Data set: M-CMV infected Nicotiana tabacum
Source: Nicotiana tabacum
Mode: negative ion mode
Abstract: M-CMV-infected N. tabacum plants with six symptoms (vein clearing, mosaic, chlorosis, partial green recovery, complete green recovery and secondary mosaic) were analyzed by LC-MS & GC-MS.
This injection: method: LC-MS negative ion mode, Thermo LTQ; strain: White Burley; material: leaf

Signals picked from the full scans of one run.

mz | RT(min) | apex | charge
568.9 | 4.45 | 2.4e3 | 1
531.4 | 4.45 | 1.3e3 | -
364.6 | 4.45 | 9.6e2 | -
232.1 | 4.45 | 8.8e2 | -
291.1 | 4.45 | 6.1e2 | -
592.3 | 4.45 | 5.9e2 | -
352.6 | 4.46 | 1.5e3 | -
618.9 | 4.46 | 1.2e3 | -
517.3 | 4.46 | 1.1e3 | -
340.9 | 4.46 | 7.6e2 | -
556.7 | 4.46 | 6.2e2 | -
218.2 | 4.46 | 6.2e2 | -
609.5 | 4.46 | 6.0e2 | -
413.0 | 4.46 | 2.5e3 | 1
351.2 | 4.46 | 2.3e3 | -
362.2 | 4.46 | 1.9e3 | -
434.8 | 4.46 | 1.5e3 | -
301.1 | 4.46 | 1.2e3 | 1
518.5 | 4.46 | 9.8e2 | -
623.3 | 4.46 | 9.0e2 | -
646.7 | 4.46 | 8.6e2 | -
522.6 | 4.46 | 8.3e2 | -
721.4 | 4.46 | 8.0e2 | -
388.8 | 4.46 | 7.7e2 | -
395.1 | 4.46 | 7.4e2 | -
764.7 | 4.46 | 6.7e2 | -
437.1 | 4.46 | 6.6e2 | -
788.3 | 4.46 | 6.0e2 | -
416.7 | 4.47 | 8.9e2 | -
661.4 | 4.47 | 7.7e2 | -
720.9 | 4.47 | 6.7e2 | -
583.0 | 4.47 | 6.7e2 | -
541.3 | 4.47 | 6.3e2 | -
662.4 | 4.47 | 6.2e2 | -
595.0 | 4.47 | 6.1e2 | -
512.8 | 4.47 | 5.9e2 | -
178.3 | 4.48 | 2.2e3 | -
220.4 | 4.48 | 1.0e3 | -
252.5 | 4.48 | 8.3e2 | -
677.7 | 4.48 | 8.2e2 | -
398.7 | 4.48 | 8.1e2 | -
624.4 | 4.48 | 6.9e2 | -
594.1 | 4.48 | 6.1e2 | -
459.7 | 4.48 | 6.0e2 | -
724.3 | 4.48 | 6.0e2 | -
348.5 | 4.48 | 6.0e2 | -
305.2 | 4.49 | 1.2e3 | -
370.8 | 4.49 | 9.5e2 | -
571.2 | 4.49 | 8.1e2 | -
317.6 | 4.49 | 7.1e2 | -
390.7 | 4.49 | 7.0e2 | -
342.5 | 4.49 | 6.7e2 | -
307.2 | 4.50 | 4.1e3 | 1
280.4 | 4.50 | 1.1e3 | -
386.8 | 4.50 | 8.3e2 | -
418.8 | 4.50 | 7.9e2 | -
304.4 | 4.50 | 7.7e2 | -
306.4 | 4.50 | 7.6e2 | -
477.1 | 4.50 | 6.9e2 | -
853.7 | 4.50 | 6.3e2 | -
499.0 | 4.50 | 6.2e2 | -
313.5 | 4.50 | 9.5e2 | -
315.0 | 4.50 | 9.1e2 | -
272.2 | 4.50 | 8.9e2 | -
392.9 | 4.50 | 7.4e2 | -
322.8 | 4.50 | 6.4e2 | -
445.4 | 4.50 | 6.3e2 | -
224.1 | 4.50 | 6.2e2 | -
456.4 | 4.51 | 5.0e3 | 1
440.3 | 4.51 | 9.2e2 | -
646.9 | 4.51 | 7.8e2 | -
402.1 | 4.51 | 7.7e2 | -
484.6 | 4.51 | 7.4e2 | -
462.7 | 4.51 | 6.9e2 | -
663.6 | 4.51 | 6.1e2 | -
481.1 | 4.51 | 5.9e2 | -
531.5 | 4.51 | 5.8e2 | -
460.6 | 4.51 | 5.8e2 | -
409.3 | 4.52 | 2.4e3 | -
264.2 | 4.52 | 1.1e3 | -
394.5 | 4.52 | 1.1e3 | -
285.3 | 4.52 | 9.4e2 | -
851.2 | 4.52 | 8.3e2 | -
501.0 | 4.52 | 8.3e2 | -
286.5 | 4.52 | 7.6e2 | -
646.1 | 4.52 | 7.1e2 | -
488.9 | 4.52 | 6.9e2 | -
614.7 | 4.52 | 6.5e2 | -
359.6 | 4.52 | 6.5e2 | -
643.3 | 4.52 | 6.3e2 | -
425.9 | 4.52 | 5.9e2 | -
621.3 | 4.53 | 2.6e3 | 1
348.7 | 4.53 | 9.0e2 | -
252.0 | 4.53 | 8.3e2 | -
538.7 | 4.53 | 6.9e2 | -
296.5 | 4.53 | 6.5e2 | -
642.5 | 4.53 | 6.3e2 | -
411.4 | 4.53 | 5.9e2 | -
333.2 | 4.54 | 1.2e3 | -
455.2 | 4.54 | 1.0e3 | -
319.6 | 4.54 | 8.6e2 | -
535.2 | 4.54 | 7.4e2 | -
649.7 | 4.54 | 7.0e2 | -
396.8 | 4.54 | 6.4e2 | -
337.1 | 4.54 | 6.1e2 | -
486.0 | 4.54 | 6.1e2 | -
533.0 | 4.54 | 6.0e2 | -
473.1 | 4.54 | 2.6e3 | 1
440.8 | 4.54 | 1.2e3 | -
478.9 | 4.54 | 8.0e2 | -
561.2 | 4.54 | 7.0e2 | -
547.2 | 4.54 | 6.5e2 | -
309.3 | 4.55 | 2.6e3 | -
307.3 | 4.55 | 2.6e3 | -
325.3 | 4.55 | 2.3e3 | -
334.7 | 4.55 | 1.9e3 | -
277.2 | 4.55 | 1.4e3 | -
519.5 | 4.55 | 1.4e3 | 1
299.2 | 4.55 | 8.3e2 | -
412.2 | 4.55 | 6.4e2 | -
647.7 | 4.55 | 6.3e2 | -
86.2 | 4.56 | 2.4e3 | -
126.1 | 4.56 | 1.9e3 | -
178.2 | 4.56 | 1.3e3 | -
537.3 | 4.56 | 9.7e2 | -
430.9 | 4.56 | 8.1e2 | -
361.0 | 4.56 | 7.4e2 | -
607.2 | 4.56 | 7.0e2 | -
623.1 | 4.56 | 6.7e2 | -
470.6 | 4.56 | 6.5e2 | -
655.8 | 4.56 | 6.2e2 | -
372.2 | 4.56 | 6.2e2 | -
316.8 | 4.56 | 6.1e2 | -
323.2 | 4.57 | 1.5e3 | -
250.2 | 4.57 | 1.5e3 | -
264.5 | 4.57 | 1.4e3 | -
328.5 | 4.57 | 1.0e3 | -
537.6 | 4.57 | 7.7e2 | -
346.3 | 4.57 | 6.0e2 | -
549.2 | 4.57 | 6.0e2 | -
347.0 | 4.57 | 6.0e2 | -
569.1 | 4.58 | 1.4e3 | -
349.2 | 4.58 | 1.2e3 | -
524.9 | 4.58 | 1.1e3 | -
314.6 | 4.58 | 9.2e2 | -
500.5 | 4.58 | 8.1e2 | -
499.2 | 4.58 | 7.8e2 | -
507.5 | 4.58 | 6.9e2 | -
482.6 | 4.58 | 6.6e2 | -
560.3 | 4.58 | 6.0e2 | -
544.5 | 4.58 | 6.0e2 | -
90.1 | 4.59 | 2.1e3 | -
270.2 | 4.59 | 1.1e3 | -
691.3 | 4.59 | 7.0e2 | -
589.0 | 4.59 | 5.9e2 | -
453.3 | 4.59 | 1.0e3 | -
418.1 | 4.59 | 8.7e2 | -
432.9 | 4.59 | 8.3e2 | -
286.8 | 4.59 | 8.2e2 | -
278.3 | 4.59 | 8.1e2 | -
559.4 | 4.59 | 7.2e2 | -
423.5 | 4.59 | 6.7e2 | -
715.3 | 4.59 | 5.9e2 | -
424.5 | 4.60 | 1.2e3 | -
446.7 | 4.60 | 1.0e3 | -
461.1 | 4.60 | 8.8e2 | -
406.4 | 4.60 | 8.3e2 | -
368.4 | 4.60 | 7.2e2 | -
540.4 | 4.60 | 6.9e2 | -
307.2 | 4.61 | 3.2e3 | -
357.0 | 4.61 | 1.6e3 | -
292.2 | 4.61 | 9.8e2 | -
531.4 | 4.61 | 9.1e2 | -
462.2 | 4.61 | 8.4e2 | -
348.3 | 4.61 | 8.4e2 | -
371.1 | 4.61 | 8.0e2 | -
410.1 | 4.61 | 7.4e2 | -
240.2 | 4.61 | 7.4e2 | -
388.6 | 4.61 | 7.3e2 | -
407.0 | 4.61 | 7.1e2 | -
492.8 | 4.61 | 7.0e2 | -
685.6 | 4.61 | 6.9e2 | -
459.5 | 4.61 | 6.8e2 | -
447.9 | 4.61 | 6.8e2 | -
483.2 | 4.61 | 6.6e2 | -
383.1 | 4.61 | 6.5e2 | -
684.4 | 4.61 | 6.5e2 | -
659.3 | 4.61 | 6.0e2 | -
551.8 | 4.61 | 5.9e2 | -
498.5 | 4.61 | 5.8e2 | -
409.1 | 4.62 | 1.6e3 | -
440.9 | 4.62 | 1.2e3 | -
392.9 | 4.62 | 8.1e2 | -
712.5 | 4.62 | 8.0e2 | -
300.4 | 4.62 | 7.5e2 | -
332.3 | 4.62 | 7.1e2 | -
697.8 | 4.62 | 6.6e2 | -
690.7 | 4.62 | 6.5e2 | -
693.3 | 4.62 | 6.1e2 | 1
649.1 | 4.62 | 5.9e2 | -
433.3 | 4.63 | 3.0e3 | 1
489.4 | 4.63 | 7.8e2 | -
353.1 | 4.63 | 7.7e2 | -
479.6 | 4.63 | 6.7e2 | -
614.0 | 4.63 | 6.4e2 | -
607.0 | 4.63 | 5.9e2 | -
579.4 | 4.63 | 2.5e3 | 1
583.0 | 4.63 | 2.2e3 | -
394.9 | 4.63 | 9.7e2 | -
525.4 | 4.63 | 9.6e2 | -
248.1 | 4.63 | 6.3e2 | -
367.7 | 4.63 | 6.1e2 | -
350.2 | 4.64 | 1.3e3 | -
648.3 | 4.64 | 7.9e2 | -
697.1 | 4.64 | 7.6e2 | -
615.7 | 4.64 | 7.3e2 | -
424.9 | 4.64 | 7.3e2 | -
347.2 | 4.64 | 6.4e2 | -
628.6 | 4.64 | 6.1e2 | -
381.0 | 4.64 | 6.1e2 | -
359.0 | 4.65 | 1.2e3 | 1
288.9 | 4.65 | 1.1e3 | -
355.1 | 4.65 | 9.9e2 | -
385.1 | 4.65 | 8.8e2 | -
312.3 | 4.65 | 8.6e2 | -
345.4 | 4.65 | 8.5e2 | -
378.9 | 4.65 | 8.4e2 | -
578.5 | 4.65 | 7.3e2 | -
252.0 | 4.65 | 7.1e2 | -
451.7 | 4.65 | 7.0e2 | -
584.9 | 4.65 | 6.6e2 | -
396.5 | 4.65 | 6.2e2 | -
717.0 | 4.65 | 6.0e2 | -
211.0 | 4.66 | 1.5e3 | -
323.3 | 4.66 | 1.2e3 | -
705.2 | 4.66 | 1.1e3 | 1
296.5 | 4.66 | 8.6e2 | -
489.1 | 4.66 | 7.1e2 | -
716.2 | 4.66 | 6.0e2 | -
356.3 | 4.67 | 1.9e3 | -
418.1 | 4.67 | 8.2e2 | -
606.1 | 4.67 | 7.8e2 | -
384.9 | 4.67 | 7.3e2 | -
282.1 | 4.67 | 7.1e2 | -
582.3 | 4.67 | 6.6e2 | -
406.9 | 4.67 | 6.5e2 | -
426.1 | 4.67 | 6.3e2 | -
663.6 | 4.67 | 6.2e2 | -
82.5 | 4.67 | 1.7e3 | -
450.7 | 4.67 | 7.7e2 | -
371.5 | 4.67 | 7.3e2 | -
414.8 | 4.67 | 7.0e2 | -
593.0 | 4.67 | 6.6e2 | -
643.6 | 4.67 | 6.0e2 | -
598.7 | 4.67 | 5.9e2 | -
174.2 | 4.68 | 4.9e3 | -
267.0 | 4.68 | 1.3e3 | -
555.3 | 4.68 | 1.2e3 | -
436.9 | 4.68 | 8.1e2 | -
517.6 | 4.68 | 7.1e2 | -
710.6 | 4.68 | 6.2e2 | -
320.5 | 4.68 | 6.2e2 | -
388.2 | 4.68 | 5.8e2 | -
699.0 | 4.69 | 2.3e3 | 1
555.7 | 4.69 | 1.6e3 | 1
264.3 | 4.69 | 1.3e3 | -
207.1 | 4.69 | 9.5e2 | -
364.0 | 4.69 | 7.6e2 | -
698.2 | 4.69 | 7.2e2 | -
503.2 | 4.69 | 6.1e2 | -
322.5 | 4.69 | 5.9e2 | -
220.5 | 4.70 | 1.4e3 | -
418.5 | 4.70 | 1.2e3 | -
206.3 | 4.70 | 1.0e3 | -
434.8 | 4.70 | 8.9e2 | -
452.2 | 4.70 | 8.4e2 | -
419.1 | 4.70 | 8.4e2 | -
515.2 | 4.70 | 7.9e2 | -
484.8 | 4.70 | 7.5e2 | -
665.5 | 4.70 | 7.1e2 | -
573.4 | 4.70 | 6.4e2 | -
373.9 | 4.70 | 6.2e2 | -
417.1 | 4.70 | 6.2e2 | -
597.7 | 4.70 | 6.2e2 | -
453.3 | 4.71 | 3.0e3 | 1
239.0 | 4.71 | 2.9e3 | -
368.1 | 4.71 | 2.9e3 | 1
272.8 | 4.71 | 1.9e3 | -
258.3 | 4.71 | 9.9e2 | -
364.8 | 4.71 | 9.8e2 | -
334.0 | 4.71 | 9.1e2 | -
462.6 | 4.71 | 8.2e2 | -
338.3 | 4.71 | 7.3e2 | -
419.7 | 4.71 | 7.0e2 | -
584.5 | 4.71 | 6.4e2 | -
640.4 | 4.71 | 6.4e2 | -
339.1 | 4.71 | 6.4e2 | -
565.5 | 4.71 | 6.0e2 | -
209.1 | 4.71 | 1.8e3 | -
81.0 | 4.71 | 1.6e3 | -
378.4 | 4.71 | 1.3e3 | -
598.2 | 4.71 | 1.0e3 | -
337.1 | 4.71 | 9.8e2 | -
483.4 | 4.71 | 7.6e2 | -
832.8 | 4.71 | 6.4e2 | -
683.5 | 4.72 | 1.2e3 | 1
417.6 | 4.72 | 9.5e2 | -
600.3 | 4.72 | 8.0e2 | 1
286.3 | 4.72 | 6.8e2 | -
358.3 | 4.72 | 6.8e2 | -
178.2 | 4.73 | 1.3e3 | -
348.6 | 4.73 | 9.4e2 | -
629.4 | 4.73 | 8.5e2 | -
630.8 | 4.73 | 6.4e2 | -
405.0 | 4.73 | 6.1e2 | -
674.7 | 4.73 | 6.1e2 | -
724.5 | 4.73 | 5.9e2 | -
592.3 | 4.73 | 5.8e2 | -
264.9 | 4.74 | 1.5e3 | -
280.7 | 4.74 | 1.4e3 | -
499.1 | 4.74 | 1.3e3 | 1
523.4 | 4.74 | 1.2e3 | -
645.5 | 4.74 | 9.6e2 | -
524.4 | 4.74 | 9.5e2 | -
342.4 | 4.74 | 9.0e2 | -
501.3 | 4.74 | 8.4e2 | -
653.7 | 4.74 | 7.5e2 | -
539.2 | 4.74 | 6.9e2 | -
567.4 | 4.75 | 1.8e3 | -
262.6 | 4.75 | 1.0e3 | -
364.5 | 4.75 | 9.3e2 | -
737.3 | 4.75 | 8.0e2 | -
713.7 | 4.75 | 7.2e2 | -
585.1 | 4.75 | 6.7e2 | -
262.3 | 4.76 | 1.2e3 | -
522.5 | 4.76 | 1.0e3 | -
586.4 | 4.76 | 1.0e3 | -
712.4 | 4.76 | 8.4e2 | -
481.8 | 4.76 | 8.2e2 | -
513.2 | 4.76 | 6.6e2 | -
650.2 | 4.76 | 6.6e2 | -
545.2 | 4.76 | 6.4e2 | -
270.2 | 4.76 | 2.4e3 | -
714.6 | 4.76 | 1.2e3 | -
672.4 | 4.76 | 1.2e3 | -
582.3 | 4.76 | 1.2e3 | -
261.2 | 4.76 | 1.2e3 | -
609.4 | 4.76 | 1.1e3 | 1
390.9 | 4.76 | 9.9e2 | -
624.3 | 4.76 | 8.1e2 | -
752.0 | 4.76 | 7.2e2 | -
631.3 | 4.76 | 7.2e2 | -
671.5 | 4.76 | 7.1e2 | -
617.9 | 4.76 | 7.0e2 | -
702.8 | 4.76 | 6.8e2 | -
421.2 | 4.76 | 6.7e2 | -
771.2 | 4.76 | 6.5e2 | -
816.6 | 4.76 | 5.9e2 | -
568.9 | 4.77 | 3.5e3 | -
811.0 | 4.77 | 1.5e3 | -
399.0 | 4.77 | 1.2e3 | -
330.2 | 4.77 | 1.1e3 | -
736.2 | 4.77 | 1.0e3 | -
362.1 | 4.77 | 1.0e3 | -
220.3 | 4.77 | 9.8e2 | -
750.1 | 4.77 | 8.8e2 | -
478.3 | 4.77 | 8.6e2 | -
734.3 | 4.77 | 8.4e2 | -
391.5 | 4.77 | 8.1e2 | -
480.4 | 4.77 | 7.5e2 | -
700.6 | 4.77 | 7.1e2 | -
725.9 | 4.77 | 6.8e2 | -
620.3 | 4.77 | 6.8e2 | -
400.0 | 4.77 | 6.5e2 | -
561.4 | 4.77 | 6.4e2 | -
670.4 | 4.77 | 6.4e2 | -
558.9 | 4.77 | 6.3e2 | -
354.7 | 4.77 | 6.2e2 | -
301.2 | 4.77 | 6.1e2 | -
406.7 | 4.77 | 5.9e2 | -
264.5 | 4.78 | 2.2e3 | -
329.3 | 4.78 | 2.2e3 | -
408.7 | 4.78 | 1.3e3 | -
675.6 | 4.78 | 7.9e2 | -
479.9 | 4.78 | 6.9e2 | -
651.0 | 4.78 | 6.9e2 | -
216.2 | 4.78 | 6.9e2 | -
362.5 | 4.78 | 6.4e2 | -
607.3 | 4.78 | 6.2e2 | -
327.3 | 4.79 | 5.0e3 | 1
448.9 | 4.79 | 9.4e2 | -
426.9 | 4.79 | 7.2e2 | -
611.3 | 4.79 | 6.4e2 | -
663.6 | 4.79 | 5.9e2 | -
618.6 | 4.80 | 9.7e2 | -
461.2 | 4.80 | 8.3e2 | -
836.4 | 4.80 | 7.8e2 | -
462.5 | 4.80 | 7.5e2 | -
687.8 | 4.80 | 7.3e2 | -
407.1 | 4.80 | 7.2e2 | -
